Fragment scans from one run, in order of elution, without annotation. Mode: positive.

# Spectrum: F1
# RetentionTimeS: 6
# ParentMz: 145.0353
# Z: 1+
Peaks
(122.0193;100.0)
(84.9599;35.6)
(121.9662;11.7)
(102.9702;9.6)
(97.0077;8.1)
//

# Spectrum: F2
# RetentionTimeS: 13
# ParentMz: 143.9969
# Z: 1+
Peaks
(84.9599;100.0)
(122.0194;30.2)
(120.0238;23.4)
(102.9704;22.8)
(120.9652;14.7)
(120.9807;9.3)
(97.0078;7.2)
(102.0221;6.9)
(121.9661;4.3)
(59.9409;3.5)
(115.9540;3.4)
(120.0322;3.1)
//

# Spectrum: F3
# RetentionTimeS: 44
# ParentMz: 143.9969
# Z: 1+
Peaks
(84.9599;100.0)
(122.0193;27.8)
(120.0237;26.0)
(102.9704;22.0)
(97.0077;11.2)
(120.9809;9.7)
(121.9664;3.9)
//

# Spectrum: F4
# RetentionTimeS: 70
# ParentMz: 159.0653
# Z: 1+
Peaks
(113.9638;100.0)
(117.9593;59.3)
(72.9374;55.9)
(57.0340;40.3)
(76.9332;34.7)
(90.9478;34.6)
(131.9743;29.7)
(135.9701;26.4)
(128.9506;12.6)
(90.9766;12.5)
(94.9436;11.3)
(55.9349;9.8)
(148.9770;7.8)
(143.9962;6.3)
(66.9507;6.3)
(65.0158;6.1)
(56.9649;5.5)
//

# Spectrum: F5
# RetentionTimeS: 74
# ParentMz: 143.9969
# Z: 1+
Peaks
(84.9599;100.0)
(122.0193;26.2)
(120.0237;23.9)
(102.9704;22.2)
(120.9811;10.5)
(97.0077;10.3)
//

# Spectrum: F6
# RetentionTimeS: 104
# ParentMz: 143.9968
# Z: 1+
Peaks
(84.9598;100.0)
(122.0193;29.0)
(120.0237;25.2)
(102.9703;20.7)
(97.0076;10.1)
(120.9809;8.9)
//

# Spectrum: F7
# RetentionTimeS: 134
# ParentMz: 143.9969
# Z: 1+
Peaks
(84.9599;100.0)
(122.0194;43.3)
(120.0237;40.9)
(102.9703;22.5)
(97.0077;15.6)
(120.9811;9.6)
(121.9663;5.2)
(60.9581;4.5)
(78.9972;3.2)
(79.0182;3.2)
(88.0234;3.2)
//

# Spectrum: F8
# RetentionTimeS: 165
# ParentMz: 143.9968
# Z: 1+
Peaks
(84.9598;100.0)
(122.0192;70.7)
(120.0236;49.4)
(102.9703;19.3)
(97.0077;18.6)
(79.0181;12.3)
(120.9809;10.1)
(88.0231;8.8)
(121.9662;7.6)
(60.9581;6.7)
(56.9652;3.9)
(78.9973;3.5)
(102.0131;3.3)
//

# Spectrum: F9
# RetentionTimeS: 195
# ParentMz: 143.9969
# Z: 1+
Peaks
(84.9599;100.0)
(122.0193;97.4)
(120.0236;66.0)
(79.0181;32.6)
(97.0077;25.0)
(102.9704;23.9)
(88.0232;19.9)
(121.9662;11.4)
(120.9805;10.4)
(60.9582;8.6)
(56.9652;6.0)
(78.9973;5.4)
//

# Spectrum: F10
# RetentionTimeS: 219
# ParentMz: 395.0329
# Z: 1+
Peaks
(385.0500;100.0)
(367.0382;83.4)
(355.0451;30.7)
(386.0537;7.3)
(392.8042;6.5)
(343.0500;6.4)
(370.0262;6.3)
(92.0026;4.9)
(70.0354;4.5)
//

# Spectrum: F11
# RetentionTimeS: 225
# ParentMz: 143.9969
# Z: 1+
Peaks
(122.0193;100.0)
(84.9599;80.2)
(120.0237;57.5)
(79.0181;38.1)
(88.0232;24.3)
(97.0076;22.9)
(121.9663;18.7)
(102.9705;17.5)
(60.9582;16.6)
(120.9810;6.7)
(56.9652;5.5)
(102.0132;4.7)
(78.9971;3.1)
//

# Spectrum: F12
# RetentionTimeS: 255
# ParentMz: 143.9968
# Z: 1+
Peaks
(122.0192;100.0)
(84.9598;82.3)
(120.0236;44.0)
(79.0181;41.3)
(88.0231;30.9)
(121.9661;21.6)
(102.9703;20.1)
(97.0078;17.1)
(60.9581;15.0)
(70.0129;8.7)
(56.9652;8.6)
(120.9809;6.9)
//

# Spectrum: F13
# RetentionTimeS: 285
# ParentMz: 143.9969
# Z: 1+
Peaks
(122.0193;100.0)
(84.9599;78.7)
(79.0181;70.6)
(88.0234;45.6)
(120.0239;33.1)
(121.9663;32.8)
(60.9582;18.6)
(102.9704;16.2)
(97.0077;16.2)
(70.0128;13.2)
(56.9652;7.6)
(62.9295;7.4)
(120.9813;6.9)
//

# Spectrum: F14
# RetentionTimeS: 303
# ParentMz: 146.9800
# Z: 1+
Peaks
(123.9644;100.0)
(124.0150;30.6)
(64.9276;18.9)
(122.0189;5.5)
(64.9550;5.3)
(105.9544;4.5)
(91.0543;4.3)
(123.0225;3.8)
(102.9892;3.4)
//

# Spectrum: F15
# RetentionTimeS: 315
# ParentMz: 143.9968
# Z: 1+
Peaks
(79.0181;100.0)
(121.9661;68.5)
(122.0192;68.0)
(88.0233;59.7)
(84.9599;47.2)
(120.0235;15.2)
(60.9580;15.1)
(62.9294;13.5)
(56.9652;12.4)
(70.0128;12.4)
(102.9702;10.5)
(97.0078;10.1)
(103.9556;9.3)
//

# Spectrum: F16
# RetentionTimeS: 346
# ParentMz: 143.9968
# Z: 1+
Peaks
(79.0181;100.0)
(88.0232;55.5)
(121.9662;34.8)
(122.0193;18.7)
(70.0129;14.7)
(84.9598;11.2)
(56.9653;10.5)
(60.9581;5.5)
(62.9295;5.1)
(120.0240;3.8)
(97.0285;3.8)
(103.9557;3.1)
//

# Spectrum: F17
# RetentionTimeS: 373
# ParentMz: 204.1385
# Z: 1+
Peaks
(204.1387;100.0)
(113.9638;88.8)
(131.9746;39.5)
(139.9831;4.7)
(82.0007;4.5)
(111.8531;4.2)
(65.0731;4.0)
(53.8987;3.5)
//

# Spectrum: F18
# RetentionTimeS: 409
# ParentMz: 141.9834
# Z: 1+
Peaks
(79.0181;100.0)
(88.0232;56.2)
(118.9675;45.1)
(56.9654;9.8)
(70.0128;9.0)
(60.9580;8.5)
(59.9307;7.2)
(75.1001;4.2)
//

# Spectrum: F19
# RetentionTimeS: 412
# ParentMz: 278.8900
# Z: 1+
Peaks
(80.9480;100.0)
(90.9767;17.0)
(64.9779;5.1)
(84.8960;3.2)
//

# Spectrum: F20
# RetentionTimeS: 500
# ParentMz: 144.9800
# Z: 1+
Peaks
(121.9662;100.0)
(62.9295;19.0)
(103.9556;11.3)
(144.9823;6.6)
//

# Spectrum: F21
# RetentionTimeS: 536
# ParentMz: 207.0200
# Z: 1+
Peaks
(115.9641;100.0)
(133.9747;38.8)
(184.0016;11.3)
(165.9910;6.1)
(156.9907;5.4)
(84.9598;5.1)
(116.9719;4.0)
(80.9480;3.9)
(165.1134;3.3)
//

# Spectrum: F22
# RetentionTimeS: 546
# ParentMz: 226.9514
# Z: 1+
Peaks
(90.9767;100.0)
(184.8889;16.4)
(186.1858;10.3)
(185.8895;5.2)
(158.9637;4.6)
(180.1745;3.3)
//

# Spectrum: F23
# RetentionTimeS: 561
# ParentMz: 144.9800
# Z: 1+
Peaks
(121.9662;100.0)
(62.9295;20.7)
(103.9556;10.0)
(144.9823;5.8)
//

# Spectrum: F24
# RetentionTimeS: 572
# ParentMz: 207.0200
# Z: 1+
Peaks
(115.9642;100.0)
(133.9747;38.8)
(184.0019;14.4)
(165.9911;10.0)
(116.9719;6.7)
(156.9912;5.2)
//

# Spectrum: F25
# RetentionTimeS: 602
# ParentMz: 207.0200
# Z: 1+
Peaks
(115.9641;100.0)
(133.9746;31.0)
(184.0021;10.1)
(156.9907;7.2)
(165.9910;5.6)
(116.9718;4.7)
//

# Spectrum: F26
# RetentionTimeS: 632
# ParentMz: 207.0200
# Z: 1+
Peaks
(115.9641;100.0)
(133.9747;36.3)
(184.0018;12.3)
(165.9915;6.3)
(116.9718;5.3)
(156.9906;5.0)
//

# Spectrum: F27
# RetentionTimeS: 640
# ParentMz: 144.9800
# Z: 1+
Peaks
(121.9662;100.0)
(62.9295;18.9)
(103.9556;11.2)
(144.9823;3.9)
//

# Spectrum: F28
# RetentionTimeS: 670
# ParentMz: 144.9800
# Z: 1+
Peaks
(121.9661;100.0)
(62.9294;17.5)
(103.9551;10.6)
//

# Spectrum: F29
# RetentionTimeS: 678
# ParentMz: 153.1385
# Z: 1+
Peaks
(153.1386;100.0)
(89.0018;51.8)
(98.0073;34.9)
(112.0178;27.0)
(100.0142;26.3)
(88.0044;21.2)
(101.0106;18.4)
(97.0093;16.5)
(117.9596;8.0)
(135.9695;6.0)
(115.9640;5.2)
(111.0202;4.5)
(109.0188;3.6)
(90.0008;3.6)
(100.0196;3.3)
//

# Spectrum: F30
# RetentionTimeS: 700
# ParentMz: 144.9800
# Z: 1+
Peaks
(121.9662;100.0)
(62.9295;20.2)
(103.9556;10.3)
(144.9823;5.4)
//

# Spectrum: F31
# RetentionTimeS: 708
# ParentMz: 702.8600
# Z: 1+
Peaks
(226.9518;100.0)
(158.9642;60.9)
(90.9767;57.0)
(362.9271;12.1)
//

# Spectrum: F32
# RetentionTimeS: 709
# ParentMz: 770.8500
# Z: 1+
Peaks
(226.9517;100.0)
(90.9767;59.1)
(158.9642;54.1)
(362.9247;11.2)
(430.9110;3.0)
//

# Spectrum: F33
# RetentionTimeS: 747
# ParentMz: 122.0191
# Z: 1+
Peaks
(122.0193;100.0)
(97.0076;26.1)
(84.9599;22.4)
(62.9295;8.6)
(100.0246;5.3)
(102.9700;4.7)
(95.0490;4.6)
(85.9632;3.2)
(78.9970;2.5)
(86.9643;2.2)
(58.9598;2.1)
(89.8592;2.0)
//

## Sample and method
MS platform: Q Exactive
This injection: run type: blank
Project: Fecal characterization test dataset
